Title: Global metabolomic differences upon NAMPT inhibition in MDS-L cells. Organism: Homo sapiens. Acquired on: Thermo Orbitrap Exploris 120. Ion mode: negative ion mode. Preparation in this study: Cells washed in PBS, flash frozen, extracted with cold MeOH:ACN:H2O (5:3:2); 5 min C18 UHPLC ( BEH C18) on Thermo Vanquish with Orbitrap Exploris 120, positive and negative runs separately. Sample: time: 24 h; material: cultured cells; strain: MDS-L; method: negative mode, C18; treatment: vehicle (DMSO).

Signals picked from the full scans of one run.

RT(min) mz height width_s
3.75 73.030 1.3e5 4
3.75 171.066 1.3e5 3
3.75 345.028 1.3e5 3
3.75 146.046 1.2e5 2
3.75 317.124 1.1e5 3
3.75 127.077 9.2e4 2
3.75 876.506 9.0e4 2
3.75 219.087 8.5e4 3
3.75 170.007 8.3e4 2
3.75 223.028 8.2e4 6
3.75 114.020 8.0e4 4
3.75 301.093 7.7e4 5
3.75 271.082 7.7e4 2
3.75 594.376 7.5e4 4
3.75 169.051 7.5e4 4
3.75 453.271 7.0e4 3
3.75 302.981 6.8e4 2
3.75 243.051 6.6e4 2
3.75 303.145 6.3e4 5
3.75 299.150 6.3e4 4
3.75 285.098 6.3e4 5
3.75 211.001 6.2e4 2
3.75 213.113 6.0e4 3
3.75 233.067 5.8e4 3
3.75 144.067 5.6e4 2
3.75 346.993 5.4e4 3
3.75 233.103 5.3e4 7
3.75 156.001 5.2e4 3
3.75 261.134 5.2e4 6
3.75 83.050 5.0e4 6
3.75 146.962 5.0e4 7
3.75 898.491 5.0e4 2
3.75 171.832 4.7e4 5
3.75 314.805 4.5e4 1
3.75 249.078 4.4e4 2
3.75 111.009 4.1e4 3
3.75 94.981 3.6e5 2
3.75 201.077 3.2e5 3
3.75 175.061 3.0e5 3
3.75 473.385 3.0e5 4
3.75 259.119 2.9e5 3
3.75 131.035 2.8e5 5
3.75 227.961 2.7e5 2
3.75 103.004 2.7e5 2
3.75 257.103 2.4e5 3
3.75 138.971 2.4e5 2
3.75 179.035 2.1e5 2
3.75 883.534 2.0e5 2
3.75 152.986 2.0e5 2
3.75 217.072 1.9e5 3
3.75 273.134 1.8e5 3
3.75 189.077 1.7e5 3
3.75 185.043 1.7e5 2
3.75 243.087 1.6e5 3
3.75 271.119 1.6e5 3
3.75 185.082 1.5e5 4
3.75 229.072 1.4e5 3
3.75 287.114 1.3e5 3
3.75 140.986 1.3e5 4
3.75 241.108 1.3e5 3
3.75 231.124 1.3e5 2
3.75 199.098 1.3e5 2
3.75 243.124 1.3e5 3
3.75 807.503 1.1e5 2
3.75 331.140 1.0e5 3
3.75 275.114 1.0e5 2
3.75 315.145 1.0e5 2
3.75 301.129 1.0e5 4
3.75 861.549 9.7e4 2
3.75 433.335 9.6e4 2
3.75 132.030 9.5e4 2
3.75 303.109 9.2e4 2
3.75 102.020 9.0e4 1
3.75 579.357 7.4e4 2
3.75 113.061 7.2e4 3
3.75 850.490 7.2e4 3
3.75 232.925 7.0e4 5
3.75 317.161 6.3e4 4
3.75 285.134 6.1e4 4
3.75 299.114 5.9e4 3
3.75 724.988 5.8e4 2
3.75 191.056 5.2e4 2
3.75 357.155 5.0e4 3
3.75 179.056 4.8e4 5
3.75 242.958 4.7e4 2
3.75 222.121 4.6e4 8
3.75 275.077 4.4e4 4
3.75 389.182 4.4e4 2
3.75 353.200 4.1e4 1
3.75 122.024 4.1e4 4
3.75 291.145 3.4e4 3
3.76 887.566 3.7e5 2
3.76 788.545 3.2e5 2
3.76 273.098 3.0e5 3
3.76 417.341 2.5e5 6
3.76 341.109 2.1e5 2
3.76 239.060 2.1e5 4
3.76 833.519 1.9e5 2
3.76 885.550 1.8e5 2
3.76 467.287 1.7e5 5
3.76 247.082 1.7e5 2
3.76 256.236 1.6e5 4
3.76 210.038 1.5e5 1
3.76 215.056 1.5e5 3
3.76 116.035 1.4e5 2
3.76 217.108 1.4e5 3
3.76 701.594 1.3e5 3
3.76 786.529 1.1e5 1
3.76 289.093 1.1e5 3
3.76 170.046 1.1e5 1
3.76 836.542 1.0e5 4
3.76 810.529 9.9e4 3
3.76 373.023 9.6e4 2
3.76 261.098 9.2e4 3
3.76 267.953 8.6e4 1
3.76 347.135 8.1e4 2
3.76 181.014 8.0e4 4
3.76 171.048 8.0e4 3
3.76 207.106 7.8e4 3
3.76 329.124 7.7e4 3
3.76 459.045 7.6e4 2
3.76 909.550 7.4e4 2
3.76 241.217 7.1e4 5
3.76 158.082 6.9e4 4
3.76 202.929 6.7e4 1
3.76 306.197 6.2e4 5
3.76 313.079 6.1e4 5
3.76 139.038 6.0e4 4
3.76 333.156 5.5e4 3
3.76 125.061 5.5e4 2
3.76 197.082 5.5e4 4
3.76 373.150 5.3e4 2
3.76 913.581 5.2e4 1
3.76 859.534 5.2e4 2
3.76 275.150 5.0e4 4
3.76 333.119 5.0e4 3
3.76 253.217 4.6e4 4
3.76 211.060 4.4e4 4
3.76 277.129 4.0e4 4
3.76 136.991 4.0e4 4
3.76 271.155 3.5e4 4
3.76 748.529 3.7e5 2
3.76 137.036 1.8e5 4
3.76 121.030 1.8e5 5
3.76 760.513 1.6e5 3
3.76 161.936 1.3e5 2
3.76 764.524 1.3e5 3
3.76 401.130 1.3e5 1
3.76 403.325 1.2e5 2
3.76 746.513 1.0e5 3
3.76 289.129 9.9e4 4
3.76 260.971 9.0e4 2
3.76 241.075 8.8e4 11
3.76 331.013 8.3e4 4
3.76 257.139 7.7e4 6
3.76 617.482 7.4e4 4
3.76 315.018 7.0e4 2
3.76 687.579 6.9e4 2
3.76 409.311 6.9e4 1
3.76 377.085 6.4e4 1
3.76 175.933 6.0e4 2
3.76 142.925 6.0e4 1
3.76 383.317 5.6e4 2
3.76 347.171 5.2e4 1
3.76 740.524 5.0e4 2
3.76 259.155 4.3e4 4
3.76 357.192 3.7e4 2
3.77 299.099 3.3e5 18
3.77 167.837 2.3e5 2
3.77 169.834 2.3e5 1
3.77 720.498 1.2e5 2
3.77 99.045 8.3e4 3
3.77 329.161 7.4e4 4
3.77 245.139 6.7e4 5
3.77 301.166 6.3e4 5
3.77 411.170 6.2e4 4
3.77 812.545 6.1e4 2
3.77 269.103 5.3e4 4
3.77 359.171 5.1e4 1
3.77 738.508 1.0e5 4
3.77 826.561 9.8e4 3
3.77 805.580 8.5e4 3
3.77 144.923 7.4e4 4
3.77 866.592 6.9e4 3
3.77 331.176 5.5e4 5
3.77 287.150 5.3e4 5
3.77 801.577 3.7e4 2
3.77 450.263 3.4e4 1
3.77 187.098 3.9e5 3
3.77 816.576 2.4e5 3
3.77 761.581 1.2e5 3
3.77 844.608 1.2e5 2
3.77 802.561 9.8e4 2
3.77 868.607 8.1e4 3
3.77 714.508 4.9e4 2
3.77 747.566 4.9e4 2
3.77 804.612 3.7e4 1
3.77 311.982 2.9e4 2
3.77 802.597 2.8e4 1
3.78 840.576 3.2e5 3
3.78 478.390 2.4e5 2
3.78 778.560 1.8e5 3
3.78 75.009 1.4e5 4
3.78 208.935 8.6e4 2
3.78 761.517 6.1e4 4
3.78 210.931 5.8e4 2
3.78 582.378 3.0e4 2
3.78 854.591 2.7e4 2
3.78 804.576 1.7e5 4
3.78 155.874 1.4e5 3
3.78 201.113 1.3e5 3
3.78 472.339 9.3e4 2
3.78 464.375 9.0e4 2
3.78 158.910 6.2e4 2
3.78 733.550 5.7e4 4
3.78 157.872 5.0e4 1
3.78 775.561 4.6e4 2
3.78 273.883 3.6e4 2
3.79 146.966 3.4e5 2
3.79 180.957 3.0e5 2
3.79 223.020 2.6e5 2
3.79 156.991 2.3e5 2
3.79 174.002 2.0e5 1
3.79 156.912 1.9e5 2
3.79 188.018 1.6e5 1
3.79 182.955 1.5e5 2
3.79 201.026 1.5e5 1
3.79 305.023 1.5e5 1
3.79 171.028 1.4e5 3
3.79 164.929 1.3e5 2
3.79 291.007 1.3e5 2
3.79 209.004 1.1e5 2
3.79 138.860 1.1e5 2
3.79 136.967 1.0e5 2
3.79 287.994 1.0e5 1
3.79 220.960 9.3e4 1
3.79 316.979 9.0e4 1
3.79 230.028 8.5e4 1
3.79 217.960 8.0e4 1
3.79 347.003 7.7e4 2
3.79 218.958 7.6e4 1
3.79 112.923 7.1e4 2
3.79 131.071 7.0e4 5
3.79 238.969 6.8e4 1
3.79 157.012 6.3e4 1
3.79 129.976 6.2e4 2
3.79 166.927 5.9e4 2
3.79 122.025 5.8e4 5
3.79 358.995 5.7e4 1
3.79 302.963 5.0e4 1
3.79 142.975 5.0e4 2
3.79 271.940 4.5e4 2
3.79 171.947 4.5e4 1
3.79 100.904 4.1e4 1
3.79 138.965 3.5e4 2
3.79 227.794 2.8e5 1
3.79 271.888 2.5e5 1
3.79 269.889 2.4e5 1
3.79 187.839 2.1e5 1
3.79 189.838 1.7e5 1
3.79 157.087 1.6e5 5
3.79 149.061 1.5e5 1
3.79 177.968 1.2e5 1
3.79 98.907 1.2e5 1
3.79 173.118 1.1e5 2
3.79 211.884 8.6e4 1
3.79 251.838 8.4e4 1
3.79 146.908 8.1e4 2
3.79 229.145 7.9e4 5
3.79 215.129 7.7e4 2
3.79 315.181 7.0e4 5
3.79 526.294 6.9e4 2
3.79 202.987 5.0e4 3
3.79 122.951 4.9e4 1
3.79 148.907 4.1e4 2
3.79 159.103 4.0e4 2
3.79 117.021 3.3e4 2
3.80 238.877 3.9e5 1
3.80 125.899 3.7e5 3
3.80 149.945 3.2e5 2
3.80 216.830 2.8e5 2
3.80 272.883 2.7e5 2
3.80 274.879 2.5e5 1
3.80 103.957 2.3e5 2
3.80 265.148 2.1e5 1
3.80 89.941 1.8e5 2
3.80 197.901 1.7e5 2
3.80 185.118 1.7e5 1
3.80 514.673 1.3e5 1
3.80 243.160 1.2e5 1
3.80 297.153 1.1e5 2
3.80 119.035 1.0e5 7
3.80 312.731 9.9e4 1
3.80 105.955 9.1e4 2
3.80 501.665 8.4e4 1
3.80 433.344 7.7e4 2
3.80 227.129 7.5e4 6
3.80 240.875 7.4e4 1
3.80 187.134 6.9e4 2
3.80 482.254 4.8e4 3
3.80 183.103 4.8e4 4
3.80 225.113 4.2e4 3
3.80 218.828 4.2e4 1
3.80 88.040 3.9e4 4
3.80 211.134 3.5e4 1
3.80 306.077 3.1e4 3
3.80 242.176 3.1e5 1
3.80 311.169 2.5e5 2
3.80 118.927 2.3e5 26
3.80 127.897 2.3e5 2
3.80 162.931 2.1e5 1
3.80 205.867 1.4e5 2
3.80 354.852 1.3e5 1
3.80 278.871 1.1e5 1
3.80 174.954 1.1e5 3
3.80 352.856 1.1e5 1
3.80 422.328 9.2e4 2
3.80 91.939 8.1e4 2
3.80 237.916 8.0e4 1
3.80 271.192 7.5e4 2
3.80 154.947 7.0e4 9
3.80 241.145 6.4e4 1
3.80 199.134 5.9e4 2
3.80 343.213 5.4e4 1
3.80 178.874 4.8e4 1
3.80 299.186 4.0e4 2
3.80 143.035 3.0e4 29
3.81 98.972 3.9e5 2
3.81 213.150 3.2e5 1
3.81 238.913 2.3e5 1
3.81 176.949 2.2e5 2
3.81 325.184 1.7e5 2
3.81 203.869 1.7e5 2
3.81 103.004 1.1e5 4
3.81 236.916 1.1e5 2
3.81 316.890 1.1e5 21
3.81 285.207 1.1e5 1
3.81 122.970 1.0e5 1
3.81 178.945 8.8e4 2
3.81 240.908 8.5e4 1
3.81 429.333 7.1e4 2
3.81 215.165 6.6e4 1
3.81 290.903 6.1e4 1
3.81 130.087 5.1e4 5
3.81 158.993 3.8e4 2
3.81 142.979 3.5e4 2
3.81 239.129 3.2e4 1
3.81 96.976 2.2e5 3
3.81 172.958 2.0e5 18
3.81 156.997 1.4e5 2
3.81 313.239 8.8e4 2
3.81 143.108 7.5e4 4
3.81 346.056 7.0e4 5
3.81 200.945 6.9e4 2
3.81 227.165 6.8e4 1
3.81 219.864 5.7e4 2
3.81 163.941 5.1e4 2
3.81 129.092 4.2e4 2
3.81 502.294 3.5e4 2
3.81 282.948 3.4e4 2
3.82 217.003 2.2e5 2
3.82 243.197 6.4e4 1
3.82 311.223 3.9e4 2
3.82 283.191 3.7e4 1
3.82 79.030 3.5e4 5
3.82 329.233 3.2e4 1
3.82 164.072 3.0e4 4
3.82 116.934 3.0e5 4
3.82 157.123 3.0e5 2
3.82 327.254 1.1e5 1
3.82 241.181 7.2e4 2
3.82 341.270 4.8e4 1
3.82 132.929 3.3e5 4
3.82 146.926 1.3e5 3
3.82 133.014 1.2e5 17
3.82 88.988 8.4e4 20
3.82 148.924 6.4e4 2
3.82 339.200 4.9e4 2
3.82 426.022 4.2e4 4
3.82 202.903 3.1e4 3
3.82 355.285 2.9e4 1
3.82 315.254 2.7e4 2
3.83 171.139 3.2e5 1
3.83 159.894 1.7e5 6
3.83 156.895 1.6e5 5
3.83 164.896 1.1e5 6
3.83 255.197 1.0e5 2
3.83 242.873 8.3e4 5
3.83 236.870 7.5e4 6
3.83 204.904 5.5e4 2
3.83 339.796 5.5e4 18
3.83 336.796 5.0e4 16
3.83 302.917 3.0e4 8
3.83 162.893 2.9e5 4
3.83 240.871 2.0e5 7
3.83 237.871 1.4e5 6
3.83 238.870 1.3e5 7
3.83 234.872 1.3e5 5
3.83 239.871 8.5e4 5
3.83 147.030 5.9e4 19
